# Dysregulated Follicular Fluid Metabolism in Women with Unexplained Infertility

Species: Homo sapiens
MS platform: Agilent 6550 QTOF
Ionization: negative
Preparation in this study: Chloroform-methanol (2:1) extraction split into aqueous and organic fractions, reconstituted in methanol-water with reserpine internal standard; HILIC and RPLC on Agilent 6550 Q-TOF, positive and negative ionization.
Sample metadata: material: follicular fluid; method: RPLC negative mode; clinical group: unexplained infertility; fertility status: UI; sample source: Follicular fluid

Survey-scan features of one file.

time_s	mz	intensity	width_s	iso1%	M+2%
1309	226.9919	4.0e2	5	-	-
1309	408.8929	3.7e2	17	-	-
1309	282.9785	3.0e2	8	-	-
1310	202.8234	5.8e2	17	-	-
1310	300.9861	4.6e2	27	-	-
1310	246.9949	4.3e2	6	-	-
1310	253.8194	4.2e2	8	-	-
1311	228.9847	6.1e2	13	-	-
1311	272.9029	6.0e2	16	-	-
1311	356.9094	4.1e2	22	-	-
1313	150.8816	8.6e2	20	-	-
1313	222.9191	5.7e2	58	-	-
1313	248.9184	3.6e2	6	-	-
1313	238.8871	2.7e2	6	-	-
1314	218.9828	5.9e2	12	-	-
1314	248.9895	4.9e2	36	-	-
1315	176.8314	9.9e2	26	-	-
1315	312.9071	5.6e2	18	-	-
1315	292.9811	5.1e2	19	-	-
1315	144.9874	3.3e2	13	-	-
1316	192.8781	5.7e2	5	-	-
1316	103.9177	4.7e2	19	-	-
1317	254.9319	8.0e2	7	-	-
1317	224.9920	4.0e2	11	-	-
1318	268.9810	5.2e2	9	-	-
1318	130.9190	4.7e2	23	-	-
1318	310.9090	4.3e2	28	-	-
1318	244.9801	4.1e2	6	-	-
1319	232.9222	9.2e2	26	-	-
1319	216.9849	7.6e2	33	-	-
1319	170.9845	6.8e2	22	-	-
1319	260.9238	5.7e2	21	-	-
1319	214.8495	3.9e2	38	-	-
1319	176.9931	3.7e2	25	-	-
1320	160.9126	8.8e2	34	-	-
1320	176.9134	5.3e2	8	-	-
1320	300.9847	3.8e2	21	-	-
1320	317.8228	3.7e2	12	-	-
1321	220.8417	1.1e3	143	-	-
1321	315.8274	6.0e2	136	-	-
